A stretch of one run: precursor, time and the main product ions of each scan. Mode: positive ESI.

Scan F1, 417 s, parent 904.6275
(87.045,0.77)
(145.084,0.14)
(200.952,0.27)
(204.132,0.15)
(238.974,0.14)
(306.967,0.14)
(338.925,0.13)
(382.165,0.14)
(610.634,0.16)
(634.880,0.15)
(646.887,0.13)
(743.599,0.21)
(863.559,0.47)
(904.626,1.00)

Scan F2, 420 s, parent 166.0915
(81.044,0.14)
(84.042,0.10)
(84.873,0.10)
(84.963,0.16)
(124.086,1.00)
(125.087,0.08)
(127.060,0.05)
(143.996,0.06)
(148.089,0.12)
(149.074,0.05)

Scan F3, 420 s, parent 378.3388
(85.099,0.10)
(114.137,0.10)
(123.080,0.10)
(153.134,0.12)
(174.946,0.08)
(179.090,0.07)
(233.075,0.10)
(259.930,0.08)
(267.940,0.10)
(274.893,0.08)
(320.932,0.08)
(331.938,0.09)
(354.139,0.08)
(378.340,1.00)

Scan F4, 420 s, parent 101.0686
(83.083,0.07)
(101.071,1.00)

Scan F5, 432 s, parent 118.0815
(118.087,1.00)
(118.123,0.11)

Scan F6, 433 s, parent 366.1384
(85.101,0.21)
(119.082,0.24)
(156.983,0.19)
(163.990,0.15)
(200.121,0.21)
(231.061,0.19)
(243.102,0.19)
(301.288,0.23)
(319.193,0.19)
(337.177,0.16)
(347.316,0.15)
(349.317,0.16)
(364.141,0.21)
(366.140,1.00)

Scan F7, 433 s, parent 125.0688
(84.044,0.75)
(98.033,1.00)

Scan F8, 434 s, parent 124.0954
(83.061,1.00)
(84.044,0.50)
(84.958,0.68)

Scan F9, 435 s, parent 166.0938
(84.045,0.11)
(107.064,0.06)
(107.961,0.05)
(124.088,1.00)
(125.067,0.17)
(125.090,0.11)
(137.068,0.06)
(138.138,0.04)
(149.084,0.07)

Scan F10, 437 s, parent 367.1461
(80.948,0.07)
(168.036,0.04)
(184.080,0.05)
(243.137,0.04)
(343.067,0.04)
(364.989,0.04)
(365.063,0.09)
(365.140,1.00)

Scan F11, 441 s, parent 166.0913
(84.964,0.05)
(123.093,0.04)
(124.088,1.00)
(125.017,0.05)
(125.068,0.08)
(125.091,0.12)
(141.067,0.04)

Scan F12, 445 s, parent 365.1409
(90.976,0.06)
(95.077,0.03)
(117.069,0.03)
(158.968,0.06)
(169.064,0.05)
(243.084,0.03)
(243.112,0.02)
(291.136,0.03)
(363.217,0.02)
(365.139,1.00)

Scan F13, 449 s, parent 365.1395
(97.101,0.02)
(105.033,0.02)
(158.962,0.07)
(168.038,0.03)
(190.057,0.03)
(248.030,0.02)
(282.288,0.02)
(306.184,0.03)
(347.715,0.03)
(363.182,0.05)
(363.250,0.02)
(363.307,0.03)
(365.139,1.00)

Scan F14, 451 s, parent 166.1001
(83.054,0.05)
(84.043,0.07)
(108.082,0.04)
(124.089,0.74)
(125.070,0.07)
(125.092,0.11)
(148.089,0.05)
(166.099,1.00)

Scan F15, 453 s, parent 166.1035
(124.087,1.00)
(125.082,0.12)
(148.935,0.04)
(166.100,0.96)

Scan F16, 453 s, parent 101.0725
(83.088,0.05)
(101.072,1.00)

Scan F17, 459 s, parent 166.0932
(84.045,0.08)
(124.088,1.00)
(125.063,0.05)
(125.086,0.11)

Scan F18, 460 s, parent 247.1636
(87.979,0.06)
(124.088,1.00)
(125.090,0.16)
(133.034,0.05)
(134.076,0.06)
(148.088,0.06)
(151.149,0.07)
(189.118,0.05)
(190.121,0.05)
(201.118,0.06)
(221.140,0.05)
(229.118,0.08)
(245.163,0.06)
(247.167,0.26)

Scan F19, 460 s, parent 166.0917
(84.036,0.04)
(92.938,0.10)
(107.061,0.06)
(108.058,0.04)
(109.060,0.06)
(123.046,0.05)
(124.051,0.06)
(124.087,1.00)
(125.083,0.14)
(148.089,0.10)

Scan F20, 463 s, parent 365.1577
(83.084,0.36)
(90.976,0.32)
(107.061,0.29)
(149.023,1.00)
(150.030,0.34)
(184.846,0.27)
(191.011,0.27)
(208.088,0.29)
(221.156,0.32)
(255.252,0.41)

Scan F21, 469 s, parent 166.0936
(84.948,0.05)
(124.087,1.00)
(125.076,0.11)
(126.081,0.05)
(148.090,0.09)

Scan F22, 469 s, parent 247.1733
(75.047,0.09)
(120.062,0.06)
(124.088,1.00)
(125.089,0.09)
(147.102,0.12)
(148.085,0.13)
(149.090,0.07)
(190.121,0.05)
(201.109,0.05)
(204.119,0.07)
(206.142,0.11)
(207.169,0.09)
(219.983,0.09)
(221.145,0.09)

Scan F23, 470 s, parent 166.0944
(124.088,1.00)
(125.085,0.11)
(126.061,0.04)
(133.974,0.04)
(148.087,0.17)
(149.087,0.07)

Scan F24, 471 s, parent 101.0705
(83.084,0.04)
(101.072,1.00)

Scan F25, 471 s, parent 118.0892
(106.912,0.05)
(118.087,1.00)

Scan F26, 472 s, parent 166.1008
(81.042,0.03)
(84.045,0.03)
(124.062,0.05)
(124.088,0.68)
(125.071,0.07)
(125.090,0.06)
(148.085,0.08)
(149.084,0.06)
(150.065,0.03)
(166.099,1.00)

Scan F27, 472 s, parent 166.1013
(85.042,0.04)
(123.096,0.03)
(124.089,0.68)
(125.094,0.03)
(125.959,0.05)
(148.050,0.03)
(166.100,1.00)

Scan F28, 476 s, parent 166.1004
(81.041,0.04)
(84.045,0.04)
(85.041,0.09)
(124.089,0.89)
(125.076,0.13)
(125.090,0.12)
(148.093,0.08)
(166.101,1.00)

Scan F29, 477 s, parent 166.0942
(107.060,0.05)
(124.088,1.00)
(125.071,0.11)
(125.088,0.11)
(148.088,0.12)

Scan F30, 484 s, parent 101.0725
(82.057,0.05)
(101.072,1.00)

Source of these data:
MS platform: impact
Sample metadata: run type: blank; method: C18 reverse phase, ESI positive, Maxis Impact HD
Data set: Malawi Legume Study
